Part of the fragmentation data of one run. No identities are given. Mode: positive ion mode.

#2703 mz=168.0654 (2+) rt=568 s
94.0652 0.05, 122.0601 0.11, 150.0551 1.00, 168.0656 0.73

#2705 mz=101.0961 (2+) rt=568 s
53.0026 0.06, 55.0546 0.25, 57.0702 1.00, 59.0606 0.56, 60.0446 0.08

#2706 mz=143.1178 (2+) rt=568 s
55.0545 0.01, 57.0701 0.01, 58.0654 0.02, 59.0606 0.04, 71.0604 0.05, 72.0808 0.18, 82.9449 0.05, 84.0807 0.02, 85.0649 0.01, 86.0964 0.06, 96.0808 0.03, 98.0600 0.01, 98.0965 0.02, 100.1121 0.05, 102.0914 0.02, 125.1074 0.23, 126.1277 0.01, 143.1180 1.00

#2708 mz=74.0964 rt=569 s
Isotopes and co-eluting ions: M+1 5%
74.0965 1.00

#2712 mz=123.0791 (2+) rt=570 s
80.0495 0.10, 81.0699 0.10, 82.0526 1.00, 95.0855 0.04, 96.0443 0.04, 123.0804 0.32

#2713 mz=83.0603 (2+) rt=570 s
53.0389 0.04, 55.0546 1.00, 56.0498 0.85, 83.0603 0.68

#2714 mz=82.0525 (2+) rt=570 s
52.9780 0.13, 54.0342 0.20, 55.0375 0.74, 55.3160 0.12, 55.8815 0.13, 60.0216 0.14, 61.8310 0.15, 64.9968 0.19, 69.2315 0.14, 69.5118 0.14, 76.4953 0.19, 82.0526 1.00, 94.0407 0.16

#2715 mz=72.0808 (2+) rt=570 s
55.0546 0.09, 57.0576 0.03, 72.0808 1.00

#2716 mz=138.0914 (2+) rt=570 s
121.1012 0.01, 138.0914 1.00

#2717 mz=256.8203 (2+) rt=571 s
80.9479 1.00, 82.9449 0.34

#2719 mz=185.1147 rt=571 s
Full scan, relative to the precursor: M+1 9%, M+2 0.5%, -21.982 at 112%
72.0807 0.01, 74.0962 0.01, 75.9193 0.01, 77.0842 0.01, 114.0913 0.01, 158.0813 0.01, 185.1149 1.00

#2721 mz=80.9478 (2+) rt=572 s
54.0342 0.38, 54.2318 0.01, 69.3994 0.01, 79.0543 0.03, 80.9479 1.00, 95.4479 0.01, 97.6622 0.01

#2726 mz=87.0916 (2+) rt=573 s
59.0494 0.02, 59.0606 0.03, 70.0652 0.40, 87.0917 1.00

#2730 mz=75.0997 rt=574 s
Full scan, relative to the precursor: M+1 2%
75.0998 1.00

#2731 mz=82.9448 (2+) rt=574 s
53.0389 0.03, 55.0546 1.00, 56.0498 0.91, 82.9449 0.44

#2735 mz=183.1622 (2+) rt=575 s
70.0652 0.09, 72.0808 0.06, 74.0965 1.00, 87.0916 0.07, 95.0856 0.04, 123.0805 0.12, 139.1231 0.07, 142.1226 0.04, 165.1387 0.19

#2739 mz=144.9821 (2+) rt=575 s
58.0654 0.57, 62.9293 0.08, 72.0808 0.06, 100.1121 1.00, 121.9662 0.60

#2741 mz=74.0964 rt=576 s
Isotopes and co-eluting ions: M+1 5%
74.0965 1.00

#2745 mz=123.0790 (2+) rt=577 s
80.0495 0.14, 81.0699 0.09, 82.0526 1.00, 95.0855 0.04, 96.0444 0.05, 123.0803 0.30

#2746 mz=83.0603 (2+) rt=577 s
55.0546 0.83, 56.0498 0.75, 83.0604 1.00

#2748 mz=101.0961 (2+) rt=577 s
53.0026 0.07, 55.0546 0.27, 56.0498 0.03, 57.0702 1.00, 58.0654 0.03, 59.0607 0.41, 60.0447 0.09

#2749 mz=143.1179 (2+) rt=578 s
57.0701 0.01, 58.0654 0.02, 58.0735 0.01, 59.0607 0.03, 71.0605 0.04, 72.0808 0.15, 82.9449 0.03, 83.0855 0.01, 84.0808 0.03, 86.0964 0.06, 96.0808 0.03, 98.0963 0.02, 100.1120 0.05, 102.0913 0.03, 125.1074 0.24, 126.0913 0.01, 126.1278 0.01, 143.1180 1.00

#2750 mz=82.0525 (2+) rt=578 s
51.0510 0.20, 52.4969 0.16, 52.6229 0.16, 54.0341 0.19, 54.0772 0.16, 55.0375 0.53, 55.0547 0.18, 55.3732 0.18, 56.0376 0.17, 59.5697 0.18, 67.0418 0.30, 69.6354 0.18, 74.3780 0.20, 82.0525 1.00

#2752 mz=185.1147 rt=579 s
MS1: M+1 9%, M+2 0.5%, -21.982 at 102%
59.0606 0.01, 72.0808 0.01, 100.1119 0.01, 114.0915 0.01, 124.0477 0.01, 141.1387 0.01, 185.1150 1.00

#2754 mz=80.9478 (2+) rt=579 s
54.0342 0.29, 55.2709 0.01, 56.0493 0.01, 59.1661 0.01, 60.1897 0.01, 61.1136 0.01, 62.4522 0.01, 79.0543 0.07, 80.9479 1.00, 86.7037 0.01, 91.7582 0.01, 99.2723 0.01

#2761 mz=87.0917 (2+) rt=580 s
59.0494 0.01, 59.0607 0.02, 70.0652 0.38, 87.0917 1.00

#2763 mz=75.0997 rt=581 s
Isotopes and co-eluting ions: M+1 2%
75.0998 1.00

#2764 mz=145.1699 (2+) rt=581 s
58.0654 0.57, 62.9293 0.14, 72.0808 0.05, 100.1121 1.00, 103.9555 0.04, 121.9662 0.89, 145.1700 0.17

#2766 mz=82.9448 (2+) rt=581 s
53.0026 0.04, 55.0546 1.00, 56.0498 0.65, 82.9449 0.36

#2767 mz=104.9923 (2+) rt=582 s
54.6556 0.15, 61.0286 0.27, 62.9292 0.91, 68.1424 0.15, 74.6862 0.16, 79.0543 0.31, 87.0440 0.28, 95.0492 1.00, 99.1728 0.16, 103.0546 0.25, 113.8373 0.20, 115.0768 0.22, 121.2793 0.19, 121.8426 0.19

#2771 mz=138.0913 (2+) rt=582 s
138.0175 0.01, 138.0550 0.01, 138.0665 0.01, 138.0914 1.00, 138.1278 0.06

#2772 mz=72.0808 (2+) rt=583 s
55.0546 0.10, 57.0576 0.03, 72.0808 1.00

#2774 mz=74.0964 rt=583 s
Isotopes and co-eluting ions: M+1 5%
74.0601 0.01, 74.0964 1.00

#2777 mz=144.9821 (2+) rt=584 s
58.0654 0.55, 62.9293 0.15, 72.0808 0.06, 100.1121 0.96, 103.9555 0.04, 121.9662 1.00

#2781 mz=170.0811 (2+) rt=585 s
68.0496 0.03, 70.0652 0.07, 111.0917 0.42, 134.0601 0.18, 152.0706 1.00, 170.0812 0.18

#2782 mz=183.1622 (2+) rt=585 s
70.0653 0.07, 72.0807 0.04, 74.0964 1.00, 87.0917 0.07, 123.0805 0.08, 125.1073 0.04, 139.1230 0.05, 142.1226 0.05, 165.1387 0.12

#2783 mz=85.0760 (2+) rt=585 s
55.3511 0.02, 56.4142 0.02, 58.0654 0.10, 60.6377 0.02, 68.0497 0.18, 81.3901 0.02, 82.6710 0.02, 85.0761 1.00, 93.4515 0.02

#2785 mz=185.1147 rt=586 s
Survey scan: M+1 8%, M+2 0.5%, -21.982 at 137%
72.0807 0.01, 74.0963 0.02, 100.1122 0.01, 100.8751 0.01, 107.9055 0.01, 141.1387 0.02, 153.9438 0.01, 165.7971 0.01, 185.1149 1.00

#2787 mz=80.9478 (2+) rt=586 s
53.0389 0.02, 54.0342 0.47, 79.0543 0.05, 80.9479 1.00

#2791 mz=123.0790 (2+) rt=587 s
67.0544 0.05, 80.0495 0.10, 81.0699 0.11, 82.0526 1.00, 95.0856 0.05, 96.0443 0.03, 123.0805 0.33

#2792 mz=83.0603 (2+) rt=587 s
53.0389 0.04, 55.0546 1.00, 56.0498 0.35, 83.0604 0.82

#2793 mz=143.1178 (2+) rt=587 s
55.0545 0.01, 57.0701 0.01, 58.0654 0.02, 59.0607 0.04, 71.0604 0.05, 72.0808 0.16, 82.9449 0.04, 84.0808 0.04, 85.0647 0.01, 86.0964 0.05, 96.0807 0.03, 98.0965 0.01, 100.1121 0.05, 102.0911 0.02, 125.1074 0.28, 126.1278 0.01, 143.1180 1.00

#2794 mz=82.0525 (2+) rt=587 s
53.3585 0.17, 53.6813 0.17, 54.0342 0.33, 55.0375 0.22, 57.7897 0.16, 63.3311 0.16, 64.9969 0.34, 65.6158 0.18, 67.8113 0.17, 73.4499 0.15, 82.0526 1.00, 89.8561 0.18, 94.2177 0.16, 97.7591 0.17, 99.1145 0.20

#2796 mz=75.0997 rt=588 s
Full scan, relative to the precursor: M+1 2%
75.0998 1.00

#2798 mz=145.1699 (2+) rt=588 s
58.0654 0.61, 62.9292 0.15, 72.0808 0.06, 100.1121 1.00, 103.9554 0.04, 121.9662 0.97, 145.1700 0.18

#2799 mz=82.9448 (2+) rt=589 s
53.0025 0.04, 53.0389 0.04, 55.0546 1.00, 56.0498 0.33, 82.9449 0.32

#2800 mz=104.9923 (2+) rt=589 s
50.8321 0.32, 52.4058 0.33, 60.0810 0.55, 61.0286 0.36, 61.0843 0.37, 62.9292 0.58, 64.0183 0.48, 70.8643 0.34, 72.1189 0.33, 74.3349 0.36, 77.0385 0.40, 79.0543 0.47, 87.0441 1.00, 87.3130 0.38, 92.8667 0.33, 95.0491 0.77, 103.0541 0.44, 110.9634 0.37

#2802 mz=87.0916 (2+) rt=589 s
59.0494 0.01, 59.0607 0.03, 70.0652 0.40, 87.0917 1.00

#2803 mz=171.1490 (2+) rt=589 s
55.0546 0.04, 59.0607 0.03, 72.0445 0.44, 72.0808 0.05, 83.0855 0.14, 86.0965 0.02, 89.0710 0.64, 100.1121 0.02, 111.0918 0.04, 112.0950 0.10, 126.1278 0.04, 135.0634 0.10, 153.0740 0.55, 153.1386 0.04, 171.1492 1.00

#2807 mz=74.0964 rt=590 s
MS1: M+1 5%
74.0965 1.00

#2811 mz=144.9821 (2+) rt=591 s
58.0654 0.52, 62.9293 0.14, 72.0808 0.05, 100.1121 0.91, 103.9555 0.04, 121.9662 1.00

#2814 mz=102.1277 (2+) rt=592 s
56.0498 0.01, 56.0579 0.01, 57.0702 0.13, 58.0654 0.04, 58.0736 0.03, 59.0606 0.01, 60.0447 0.02, 60.0811 0.03, 61.0399 0.01, 72.0809 0.01, 74.0601 0.02, 74.0965 0.09, 102.1278 1.00

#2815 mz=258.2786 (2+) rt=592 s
57.0702 0.14, 58.0654 0.12, 62.0603 1.00, 71.0856 0.11, 80.9479 0.14, 82.9449 0.14, 85.1012 0.08, 258.2790 0.08

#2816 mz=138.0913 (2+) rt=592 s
138.0175 0.01, 138.0551 0.01, 138.0915 1.00, 138.1278 0.05

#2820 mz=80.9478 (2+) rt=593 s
52.3056 0.01, 54.0342 0.28, 54.3488 0.01, 55.0482 0.01, 55.3116 0.01, 56.8245 0.01, 66.3154 0.01, 79.0543 0.06, 80.9479 1.00

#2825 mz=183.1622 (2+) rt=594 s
70.0651 0.04, 72.0807 0.04, 74.0965 1.00, 87.0917 0.07, 123.0806 0.07, 139.1230 0.03, 165.1386 0.09

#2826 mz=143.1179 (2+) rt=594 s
55.0545 0.01, 57.0701 0.01, 58.0655 0.02, 59.0607 0.04, 71.0605 0.05, 72.0808 0.15, 73.0761 0.01, 82.9449 0.03, 84.0809 0.02, 85.0648 0.01, 86.0964 0.04, 96.0807 0.03, 98.0964 0.02, 100.1121 0.04, 102.0913 0.02, 125.1074 0.24, 126.1279 0.01, 143.1180 1.00

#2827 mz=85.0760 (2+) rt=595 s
51.8534 0.01, 57.1580 0.01, 57.2970 0.01, 57.3543 0.02, 58.0654 0.14, 67.0545 0.02, 67.2374 0.02, 68.0496 0.10, 79.5142 0.02, 83.2668 0.02, 85.0761 1.00, 103.0627 0.02

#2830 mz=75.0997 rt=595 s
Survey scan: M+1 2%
75.0998 1.00

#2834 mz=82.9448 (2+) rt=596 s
53.0390 0.03, 55.0546 1.00, 56.0498 0.22, 82.9449 0.29, 91.6222 0.05

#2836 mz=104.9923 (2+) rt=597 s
55.4123 0.19, 62.9291 0.27, 63.4838 0.20, 64.0183 0.20, 65.1737 0.19, 79.0546 0.23, 79.3230 0.17, 87.0441 1.00, 93.9895 0.19, 95.0493 0.47, 95.5406 0.22, 103.0543 0.21, 109.2122 0.20

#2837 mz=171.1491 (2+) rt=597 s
55.0546 0.05, 72.0445 0.43, 72.0808 0.05, 83.0856 0.13, 89.0710 0.65, 110.0965 0.05, 111.0917 0.04, 112.0951 0.09, 126.1278 0.05, 135.0634 0.19, 153.0740 1.00, 153.1387 0.04, 171.1493 1.00

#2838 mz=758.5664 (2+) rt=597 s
86.0964 0.13, 124.9998 0.05, 184.0733 1.00

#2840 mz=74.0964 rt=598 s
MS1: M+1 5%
74.0965 1.00

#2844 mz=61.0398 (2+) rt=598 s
61.0399 1.00

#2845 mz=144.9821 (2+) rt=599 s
58.0654 0.56, 62.9292 0.13, 72.0808 0.05, 89.0597 0.03, 100.1120 1.00, 103.9555 0.04, 121.9661 0.90

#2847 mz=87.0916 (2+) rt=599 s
59.0494 0.02, 59.0607 0.03, 70.0652 0.39, 87.0917 1.00, 91.6222 0.02

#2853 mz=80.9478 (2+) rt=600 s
53.0390 0.02, 54.0342 0.34, 61.1162 0.01, 61.6600 0.01, 63.0973 0.01, 70.1970 0.01, 73.2585 0.01, 79.0543 0.07, 80.9479 1.00, 90.7071 0.01, 97.9720 0.01

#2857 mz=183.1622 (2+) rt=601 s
70.0652 0.07, 72.0808 0.06, 74.0965 1.00, 87.0918 0.08, 95.0856 0.05, 123.0806 0.11, 165.1387 0.15

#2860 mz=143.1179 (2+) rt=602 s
55.0545 0.01, 57.0701 0.01, 58.0654 0.02, 58.0735 0.01, 59.0607 0.03, 71.0605 0.05, 72.0809 0.12, 82.9449 0.03, 84.0808 0.03, 85.0648 0.01, 86.0965 0.05, 96.0808 0.03, 98.0964 0.01, 99.0917 0.01, 100.1121 0.05, 102.0914 0.03, 125.1074 0.24, 143.1180 1.00

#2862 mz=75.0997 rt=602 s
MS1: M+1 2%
75.0998 1.00

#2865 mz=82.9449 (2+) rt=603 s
53.0390 0.03, 55.0546 1.00, 56.0498 0.09, 82.9449 0.33, 91.6209 0.03

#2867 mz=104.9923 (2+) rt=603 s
53.4721 0.27, 61.0286 0.46, 72.8363 0.29, 79.0543 0.27, 81.2714 0.25, 83.5891 0.28, 84.2807 0.26, 87.0440 1.00, 90.8494 0.25, 91.6229 0.44, 92.8728 0.28, 95.0491 0.47, 96.4465 0.32, 101.2135 0.26, 101.8883 0.29, 106.9621 0.25, 107.9526 0.25, 109.7938 0.30

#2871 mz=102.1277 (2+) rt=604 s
56.0579 0.01, 57.0702 0.17, 58.0654 0.04, 58.0736 0.05, 60.0447 0.03, 60.0811 0.03, 61.0399 0.08, 72.0808 0.01, 74.0601 0.03, 74.0965 0.09, 102.1278 1.00

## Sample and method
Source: Mus musculus
MS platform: Thermo Exactive Plus Orbitrap
Method: HILIC, positive mode
Genotype: wild type
Material: bone marrow-derived macrophages
Treatment: medium control (no LPS, complete medium)
Time: 9 h
Sample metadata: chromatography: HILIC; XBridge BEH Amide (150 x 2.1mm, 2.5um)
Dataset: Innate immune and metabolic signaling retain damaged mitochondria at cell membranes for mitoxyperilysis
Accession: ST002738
